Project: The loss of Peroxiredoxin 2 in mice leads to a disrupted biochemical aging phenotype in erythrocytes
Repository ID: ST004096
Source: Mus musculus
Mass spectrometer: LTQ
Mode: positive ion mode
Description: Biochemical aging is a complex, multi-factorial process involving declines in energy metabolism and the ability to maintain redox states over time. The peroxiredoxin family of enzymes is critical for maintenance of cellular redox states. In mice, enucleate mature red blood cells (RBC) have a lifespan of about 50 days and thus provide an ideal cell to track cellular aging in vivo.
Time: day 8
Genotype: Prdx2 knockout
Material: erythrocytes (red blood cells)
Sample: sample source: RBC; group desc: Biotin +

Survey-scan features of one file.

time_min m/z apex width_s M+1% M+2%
1.29 218.1 1.0e4 10 - -
1.30 145.1 4.4e4 3 - -
1.30 235.0 2.9e4 2 - -
1.30 237.8 1.9e4 2 - -
1.30 206.1 1.5e4 6 - -
1.30 312.2 1.1e4 4 - -
1.31 470.1 3.5e4 2 17 -
1.31 131.1 1.9e4 11 - -
1.31 237.1 1.3e4 3 - -
1.31 220.1 1.2e4 7 - -
1.31 252.0 1.0e4 3 - -
1.31 259.0 1.0e4 3 - -
1.32 130.1 8.5e4 2 - -
1.32 138.3 6.2e4 3 - -
1.32 232.1 1.0e4 6 - -
1.32 126.1 5.7e4 2 - -
1.32 147.1 5.0e4 4 - -
1.32 164.0 2.6e4 11 - -
1.32 278.8 2.4e4 2 - -
1.32 336.1 2.3e4 2 - -
1.32 698.1 1.7e4 3 48 -
1.32 146.1 1.5e4 6 - -
1.32 207.1 1.2e4 6 - -
1.32 190.1 1.1e4 5 - -
1.32 329.4 1.0e4 2 - -
1.33 424.1 2.0e4 2 - -
1.33 274.1 1.8e4 4 28 -
1.33 128.2 1.3e4 10 - -
1.33 410.2 1.2e4 6 - -
1.34 198.0 6.7e4 2 - -
1.34 385.2 1.2e4 3 - -
1.34 231.0 9.6e3 6 - -
1.34 292.0 6.8e4 2 12 7
1.34 371.1 6.2e4 2 - -
1.34 370.4 2.7e4 3 - -
1.34 276.1 2.4e4 2 - -
1.34 382.0 1.5e4 3 - -
1.34 667.1 1.4e4 1 - -
1.34 891.1 1.3e4 3 - -
1.35 397.1 3.3e4 3 - -
1.35 366.0 2.8e4 2 24 20
1.35 333.5 2.8e4 2 - -
1.35 391.0 2.8e4 3 - -
1.35 354.9 2.3e4 2 - -
1.35 245.9 1.7e4 2 - -
1.35 409.2 1.6e4 3 - -
1.35 666.3 1.5e4 3 - -
1.35 383.0 1.3e4 1 - -
1.35 393.2 1.1e4 1 - -
1.35 245.1 1.1e4 14 - -
1.35 399.4 1.0e4 3 - -
1.36 639.6 7.5e4 2 45 -
1.36 182.1 5.3e4 11 - -
1.36 355.3 4.5e4 4 24 10
1.36 503.9 4.5e4 2 - -
1.36 580.1 3.6e4 2 - -
1.36 336.8 3.5e4 3 34 -
1.36 309.9 3.3e4 2 19 -
1.36 333.8 2.7e4 2 - -
1.36 400.1 2.5e4 2 - -
1.36 320.1 2.3e4 2 - -
1.36 334.9 1.4e4 2 - -
1.36 414.8 1.4e4 3 - -
1.36 507.0 1.2e4 1 - -
1.36 319.2 1.1e4 1 - -
1.36 635.2 9.8e3 3 - -
1.36 336.3 2.4e4 2 - -
1.36 390.4 2.0e4 2 - -
1.36 398.3 1.5e4 2 - -
1.36 326.2 1.4e4 2 - -
1.36 144.2 1.4e4 16 - -
1.36 544.2 1.2e4 1 - -
1.37 174.1 2.6e4 9 - -
1.37 359.1 2.2e4 2 - -
1.37 314.1 1.4e4 3 - -
1.38 195.2 5.2e4 8 - -
1.38 330.0 1.6e4 8 - -
1.38 278.3 1.5e4 7 - -
1.39 262.1 2.9e4 2 27 -
1.39 329.3 2.2e4 2 - -
1.39 194.1 2.1e4 8 - -
1.39 380.1 1.8e4 2 21 -
1.39 545.3 9.7e3 2 48 -
1.40 388.2 7.8e4 2 - -
1.40 209.2 1.9e4 8 - -
1.40 775.2 1.6e4 2 - -
1.41 163.1 2.8e4 9 - -
1.41 238.1 1.5e4 2 - -
1.41 214.1 1.3e4 9 - -
1.41 231.1 9.8e3 7 - -
1.41 205.1 3.5e4 8 - -
1.41 328.2 2.8e4 4 - -
1.41 221.1 1.1e4 14 - -
1.42 411.2 1.9e4 4 - -
1.43 218.1 5.9e4 2 21 -
1.43 232.1 1.7e4 4 - -
1.43 366.2 1.2e4 2 - -
1.43 207.1 1.2e4 7 - -
1.44 322.1 5.9e4 2 25 -
1.44 161.1 1.4e4 9 - -
